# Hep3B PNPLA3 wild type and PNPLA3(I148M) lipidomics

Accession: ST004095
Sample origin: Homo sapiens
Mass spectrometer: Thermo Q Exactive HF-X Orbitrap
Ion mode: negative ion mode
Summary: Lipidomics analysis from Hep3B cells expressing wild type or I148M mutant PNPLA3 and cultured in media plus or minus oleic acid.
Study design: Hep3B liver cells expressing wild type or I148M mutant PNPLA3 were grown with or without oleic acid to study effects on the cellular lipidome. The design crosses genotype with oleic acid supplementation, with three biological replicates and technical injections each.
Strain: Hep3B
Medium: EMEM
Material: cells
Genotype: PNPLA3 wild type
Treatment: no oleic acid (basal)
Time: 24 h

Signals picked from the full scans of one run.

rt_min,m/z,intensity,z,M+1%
20.85,333.9379,9.2e4,-,-
20.85,457.3882,6.8e4,-,-
20.85,464.9546,5.9e4,-,-
20.85,472.9168,5.3e4,-,-
20.85,316.9583,4.3e4,-,-
20.85,396.9675,3.7e4,-,-
20.87,611.5617,1.8e5,-,-
20.87,469.9129,5.5e4,-,-
20.87,368.8892,4.8e4,-,-
20.87,668.6262,4.6e4,-,-
20.87,645.1503,4.3e4,-,-
20.87,436.8768,3.6e4,-,-
20.88,656.8849,1.8e5,-,-
20.88,588.8974,1.8e5,-,-
20.88,367.9605,7.4e4,-,-
20.88,556.8804,6.0e4,-,-
20.88,600.9303,4.0e4,-,-
20.88,716.6159,3.7e4,-,-
20.88,770.9609,3.4e4,-,-
20.90,410.9513,7.1e4,-,-
20.90,610.5614,4.6e4,-,-
20.90,582.5313,4.6e4,-,-
20.90,247.8123,4.2e4,-,-
20.91,640.5952,7.6e4,-,-
20.91,532.9423,4.5e4,-,-
20.91,714.6235,4.0e4,-,-
20.92,636.6381,6.1e4,-,-
20.92,932.8644,6.1e4,-,-
20.92,275.0763,4.9e4,-,-
20.92,557.5023,3.8e4,-,-
20.94,392.9558,5.5e4,-,-
20.94,672.8591,4.7e4,-,-
20.94,498.9164,3.8e4,-,-
20.94,482.3355,3.5e4,-,-
20.96,572.8525,3.6e4,-,-
20.97,538.9593,1.1e5,-,-
20.97,510.8809,9.2e4,-,-
20.97,604.8715,6.2e4,-,-
20.97,444.8908,4.8e4,-,-
20.97,528.9306,4.0e4,-,-
20.99,536.8837,1.9e5,-,-
20.99,528.4696,1.7e5,-,-
20.99,374.9063,1.5e5,-,-
20.99,556.5015,1.4e5,-,-
20.99,470.9719,1.3e5,-,-
20.99,436.9492,9.8e4,-,-
20.99,606.9469,8.4e4,-,-
20.99,612.5640,8.0e4,-,-
20.99,582.8801,7.8e4,-,-
20.99,296.8924,7.3e4,-,-
20.99,569.5142,6.6e4,1,47
20.99,401.9253,6.2e4,-,-
20.99,624.8677,5.4e4,-,-
20.99,376.9033,5.0e4,-,-
20.99,458.8678,4.4e4,-,-
20.99,503.9356,4.2e4,-,-
20.99,488.8932,4.1e4,-,-
20.99,418.9588,3.5e4,-,-
21.00,500.4385,1.2e5,-,-
21.00,442.8938,1.2e5,-,-
21.00,430.0688,8.2e4,-,-
21.00,578.8686,7.4e4,-,-
21.00,273.9804,6.5e4,-,-
21.00,308.9159,6.2e4,-,-
21.00,674.9343,5.7e4,-,-
21.00,640.9111,5.0e4,-,-
21.00,352.9878,4.8e4,-,-
21.00,581.1379,3.5e4,-,-
21.01,386.9395,6.3e4,-,-
21.01,214.4391,6.1e4,-,-
21.01,364.8792,4.4e4,-,-
21.01,443.0616,4.4e4,-,-
21.01,692.8552,3.6e4,-,-
21.01,688.9572,3.5e4,-,-
21.04,958.8800,1.2e5,1,63
21.04,723.6860,5.2e4,-,-
21.04,546.9262,4.9e4,-,-
21.04,646.8565,4.0e4,-,-
21.06,735.5815,1.9e5,1,53
21.06,241.9959,5.2e4,-,-
21.06,226.9109,3.4e4,-,-
21.07,859.5876,1.1e5,1,69
21.07,715.6126,7.8e4,-,-
21.07,719.5862,6.0e4,1,61
21.09,797.6024,2.1e5,1,49
21.09,793.6288,1.3e5,1,50
21.09,762.6011,1.1e5,1,49
21.09,696.6575,4.1e4,-,-
21.09,792.8594,3.5e4,-,-
21.10,839.6186,3.6e4,-,-
21.10,566.9019,3.6e4,-,-
21.10,637.5906,3.4e4,-,-
21.12,932.8649,1.5e5,1,55
21.12,572.9243,7.0e4,-,-
21.12,525.4704,4.1e4,-,-
21.12,313.2384,4.1e4,-,-
21.12,330.0359,3.6e4,-,-
21.13,274.9765,2.3e5,-,-
21.13,308.9159,7.0e4,-,-
21.13,471.4038,5.3e4,-,-
21.13,773.6412,4.3e4,-,-
21.13,322.8929,4.2e4,-,-
21.13,506.9815,3.8e4,-,-
21.13,460.9431,3.4e4,-,-
21.13,557.5021,3.4e4,-,-
21.15,248.9359,8.0e4,-,-
21.15,520.8864,3.9e4,-,-
21.15,324.9682,3.5e4,-,-
21.16,555.4985,3.1e5,-,-
21.16,649.6503,1.3e5,1,54
21.16,239.0922,6.7e4,-,-
21.16,960.8946,6.3e4,1,47
21.16,248.9928,6.1e4,-,-
21.16,430.9281,5.1e4,-,-
21.16,300.9019,4.7e4,-,-
21.16,330.9934,4.4e4,-,-
21.16,285.0315,4.1e4,-,-
21.16,280.9665,3.6e4,-,-
21.18,249.0346,1.9e5,-,-
21.18,248.9747,1.6e5,-,-
21.18,204.9699,1.6e5,-,-
21.18,248.9318,5.7e4,-,-
21.18,240.9283,4.5e4,-,-
21.18,247.8122,4.0e4,-,-
21.18,250.1161,3.5e4,-,-
21.19,931.7971,1.6e5,1,78
21.19,357.0111,6.8e4,-,-
21.19,387.1020,4.8e4,-,-
21.19,243.9466,4.4e4,-,-
21.21,404.9290,7.0e4,-,-
21.21,203.0597,5.7e4,-,-
21.22,225.0073,5.4e4,-,-
21.22,895.7526,4.5e4,1,62
21.22,356.1438,4.2e4,-,-
21.22,402.8844,3.6e4,-,-
21.24,226.9657,1.7e5,1,16
21.24,429.1503,7.1e4,-,-
21.24,215.0045,4.8e4,-,-
21.24,431.0297,3.8e4,-,-
21.24,328.9977,3.5e4,-,-
21.25,879.7658,1.7e5,1,56
21.25,250.1084,1.1e5,-,-
21.25,247.8198,9.2e4,-,-
21.25,336.9415,7.2e4,-,-
21.25,317.9510,6.8e4,-,-
21.25,211.0971,6.6e4,-,-
21.25,248.9883,6.4e4,-,-
21.25,248.9273,6.0e4,-,-
21.25,251.0920,4.1e4,-,-
21.27,248.8884,2.1e5,-,-
21.27,267.0098,2.0e5,-,-
21.27,249.0299,1.5e5,-,-
21.27,332.9216,1.5e5,-,-
21.27,362.9409,1.3e5,-,-
21.27,248.9796,1.0e5,-,-
21.27,486.0028,3.5e4,-,-
21.27,206.9884,3.4e4,-,-
21.28,378.9182,2.6e5,-,-
21.28,214.4417,8.5e4,-,-
21.28,359.0707,8.0e4,-,-
21.28,407.1685,6.3e4,-,-
21.28,439.8879,4.6e4,-,-
21.28,401.0826,3.6e4,-,-
21.29,265.9504,5.3e4,-,-
21.29,324.9684,4.3e4,-,-
21.29,460.1182,3.6e4,-,-
21.31,248.9480,2.0e5,-,-
21.31,514.8928,1.2e5,-,-
21.31,442.8938,1.2e5,-,-
21.31,604.8715,6.2e4,-,-
21.31,376.9035,6.0e4,-,-
21.32,606.9469,7.9e4,-,-
21.32,280.8982,6.2e4,-,-
21.32,624.8677,4.5e4,-,-
21.32,572.8531,3.4e4,-,-
21.34,248.9695,8.8e4,-,-
21.34,674.9344,5.8e4,-,-
21.35,273.9804,6.7e4,-,-
21.35,300.0962,3.8e4,-,-
21.37,735.5815,2.3e5,-,-
21.38,751.7168,4.2e4,-,-
21.38,653.6081,3.4e4,-,-
21.40,844.5950,5.3e4,-,-
21.40,668.6265,4.7e4,-,-
21.40,248.9363,3.9e4,-,-
21.41,738.5827,4.1e4,-,-
21.43,839.6190,4.8e4,1,67
21.43,769.5708,4.4e4,-,-
21.43,861.5929,3.7e4,-,-
21.44,797.6024,2.3e5,1,54
21.44,793.6288,1.2e5,1,50
21.46,737.5801,9.9e4,-,-
21.47,762.6009,1.3e5,1,48
21.47,859.5874,1.3e5,1,62
21.47,719.5864,7.7e4,1,56
21.47,715.6131,6.6e4,-,-
21.47,843.5926,4.8e4,-,-
21.47,777.6340,4.4e4,-,-
21.49,736.5849,1.2e5,-,-
21.49,657.4740,3.5e4,-,-
21.49,1018.8389,3.4e4,-,-
21.50,714.8438,3.7e4,-,-
21.52,294.9500,3.2e5,1,17
21.52,664.6694,5.7e4,-,-
21.52,724.8725,5.2e4,-,-
21.52,742.9219,4.1e4,-,-
21.52,673.4809,3.8e4,-,-
21.52,649.5109,3.6e4,-,-
21.52,803.8227,3.5e4,-,-
21.52,711.6541,3.4e4,-,-
21.53,639.5933,1.3e5,-,-
21.53,960.8957,9.6e4,1,70
21.53,578.8687,8.8e4,-,-
21.53,401.9254,6.6e4,-,-
21.53,650.8679,3.9e4,-,-
21.53,789.8061,3.5e4,-,-
21.55,510.8810,8.8e4,-,-
21.55,582.8802,7.2e4,-,-
21.55,739.7181,4.0e4,-,-
21.55,526.8547,3.9e4,-,-
21.56,667.6242,8.8e4,-,-
21.56,486.4227,5.4e4,-,-
21.56,751.7163,3.7e4,-,-
21.56,595.5677,3.6e4,-,-
21.56,483.4687,3.4e4,-,-
21.58,584.5332,1.1e5,-,-
21.58,672.8593,5.2e4,-,-
21.58,297.0590,4.6e4,-,-
21.58,646.8565,4.6e4,-,-
21.58,529.4711,4.0e4,-,-
21.59,249.0284,1.1e5,-,-
21.59,541.4834,8.3e4,1,42
21.59,792.8596,5.1e4,-,-
21.59,248.9313,4.5e4,-,-
21.59,716.6163,3.7e4,-,-
21.61,436.9494,1.1e5,-,-
21.61,695.6549,8.1e4,-,-
21.61,364.8792,5.9e4,-,-
21.61,248.9360,5.4e4,-,-
21.61,596.9181,3.9e4,-,-
21.61,688.9569,3.5e4,-,-
21.62,597.5461,4.8e4,-,-
21.62,248.9888,4.2e4,-,-
21.64,656.8850,2.5e5,-,-
21.64,485.4196,9.3e4,-,-
21.64,369.9646,5.5e4,-,-
21.64,469.9130,4.9e4,-,-
21.64,444.8910,4.2e4,-,-
21.64,458.8676,3.7e4,-,-
21.64,625.5773,3.6e4,-,-
21.64,300.9194,3.5e4,-,-
21.65,583.5306,2.1e5,-,-
21.65,473.2824,6.9e4,-,-
21.65,410.9513,6.4e4,-,-
21.65,248.9276,3.8e4,-,-
21.67,274.9766,2.2e5,-,-
21.67,640.9112,5.6e4,-,-
21.67,528.9307,4.1e4,-,-
21.67,285.0315,3.5e4,-,-
21.68,249.0315,1.4e5,-,-
21.68,248.8854,1.3e5,-,-
21.68,572.9243,6.8e4,-,-
21.68,367.9606,6.8e4,-,-
21.68,546.9265,5.4e4,-,-
21.68,352.9879,4.5e4,-,-
21.69,536.8837,2.2e5,-,-
21.69,374.9065,1.4e5,-,-
21.69,538.9592,1.1e5,-,-
21.69,296.8927,9.6e4,-,-
21.69,248.9844,7.5e4,-,-
21.69,554.9330,3.9e4,-,-
21.69,248.7136,3.6e4,-,-
21.69,482.3357,3.5e4,-,-
21.71,373.0496,4.3e4,-,-
21.71,240.9284,4.3e4,-,-
21.71,418.9585,3.6e4,-,-
21.72,378.9183,2.3e5,-,-
21.72,402.9845,2.0e5,-,-
21.72,907.7971,1.6e5,1,49
21.72,362.9409,7.2e4,-,-
21.72,569.4956,4.1e4,-,-
21.72,215.0045,3.9e4,-,-
21.74,496.4818,9.8e4,-,-
21.74,404.9293,5.7e4,-,-
21.74,371.9010,4.5e4,-,-
21.75,336.9415,4.8e4,-,-
21.75,318.9521,3.4e4,-,-
21.78,677.6817,1.4e5,1,48
21.78,332.9219,1.3e5,-,-
21.78,317.9511,6.7e4,-,-
21.80,565.5564,1.7e5,-,-
21.80,691.6971,1.4e5,-,-
21.80,510.4972,1.3e5,-,-
21.80,663.6662,1.2e5,-,-
21.80,468.4502,1.2e5,-,-
21.80,733.7443,8.7e4,-,-
21.80,486.9963,6.9e4,-,-
21.80,587.4716,5.9e4,-,-
21.80,739.7191,5.6e4,-,-
21.81,580.5755,5.9e4,-,-
21.81,804.5759,5.3e4,-,-
21.81,312.1720,4.4e4,-,-
21.83,510.8811,9.5e4,-,-
21.83,242.9944,6.2e4,-,-
21.83,692.8563,3.5e4,-,-
21.84,483.4418,1.1e5,-,-
21.84,559.4399,7.3e4,1,57
21.84,216.9806,5.8e4,-,-
21.84,775.7909,5.3e4,1,61
21.84,624.8684,5.2e4,-,-
21.84,368.8894,4.1e4,-,-
21.84,643.5337,3.6e4,-,-
21.84,248.9881,3.5e4,-,-
21.84,441.3946,3.5e4,-,-
21.84,1123.9357,3.4e4,-,-
21.86,495.4783,2.4e5,-,-
21.86,484.9998,1.8e5,1,20
21.86,411.3843,1.5e5,1,29
21.86,241.9959,1.4e5,-,-
21.86,705.7130,1.3e5,1,55
21.86,454.4347,1.1e5,-,-
21.86,455.4106,9.2e4,1,37
21.86,531.4084,8.6e4,-,-
21.86,761.7753,7.7e4,1,57
21.86,498.1533,7.6e4,1,38
21.86,511.4732,7.3e4,1,41
21.86,608.6066,6.7e4,-,-
21.86,469.4258,5.4e4,-,-
21.86,789.8067,5.3e4,1,79
21.86,392.9561,4.7e4,-,-
21.86,615.5029,4.3e4,-,-
21.86,803.8226,4.3e4,-,-
21.86,493.4625,3.9e4,-,-
21.86,437.3995,3.8e4,-,-
21.86,795.7815,3.7e4,-,-
21.86,304.9140,3.6e4,-,-
21.86,759.7971,3.6e4,-,-
21.86,623.5988,3.5e4,-,-
21.87,467.4468,3.2e5,-,-
21.87,509.4937,2.7e5,-,-
21.87,439.4155,2.6e5,1,36
21.87,397.3685,1.7e5,-,-
21.87,566.5599,6.7e4,1,25
21.87,692.7010,5.7e4,-,-
21.87,817.8382,4.8e4,-,-
21.87,567.5363,4.5e4,-,-
21.87,823.8124,3.7e4,-,-
21.89,523.5094,2.2e5,1,37
21.89,334.9972,2.1e5,-,-
21.89,339.1998,1.0e5,-,-
21.89,308.9160,6.4e4,-,-
21.89,594.5912,5.6e4,-,-
21.89,735.7228,4.4e4,-,-
21.89,488.8932,4.3e4,-,-
21.89,767.7497,4.0e4,-,-
21.89,324.9683,3.9e4,-,-
21.90,537.5252,2.4e5,1,37
21.90,579.5721,1.3e5,-,-
21.90,468.8963,1.2e5,-,-
21.90,719.7287,9.5e4,1,54
21.90,747.7596,7.0e4,1,60
21.90,552.5443,6.9e4,-,-
21.90,1013.8772,6.3e4,-,-
21.90,761.6046,5.7e4,-,-
21.90,734.7482,5.3e4,-,-
21.90,539.5048,5.2e4,-,-
21.90,556.8806,5.2e4,-,-
21.90,453.9259,3.8e4,-,-
21.90,673.4807,3.8e4,-,-
21.90,451.4157,3.5e4,-,-
21.90,650.8683,3.5e4,-,-
21.92,470.9719,1.5e5,-,-
21.92,606.9472,7.8e4,-,-
21.92,582.8805,6.0e4,-,-
21.92,528.9305,4.6e4,-,-
21.93,280.8983,5.4e4,-,-
21.94,296.8925,7.5e4,-,-
21.94,782.8306,3.7e4,-,-
21.96,504.9363,2.9e5,1,13
21.96,274.9767,2.2e5,-,-
21.96,430.0689,6.2e4,-,-
21.96,247.8195,5.9e4,-,-
21.96,250.1087,5.9e4,-,-
21.96,352.9878,4.4e4,-,-
21.97,481.3323,1.0e5,-,-
21.97,273.9804,5.5e4,-,-
21.97,367.9605,5.0e4,-,-
21.97,407.1686,4.8e4,-,-
21.97,723.6267,3.5e4,-,-
21.97,503.9356,3.4e4,-,-
21.99,656.8852,2.2e5,-,-
21.99,286.0268,1.2e5,-,-
21.99,426.9209,3.5e4,-,-
22.00,248.8913,8.2e4,-,-
22.00,401.9254,5.5e4,-,-
22.00,248.9923,3.6e4,-,-
22.02,248.9482,1.1e5,-,-
22.02,248.9319,4.5e4,-,-
22.02,546.9265,4.1e4,-,-
22.02,248.9844,3.7e4,-,-
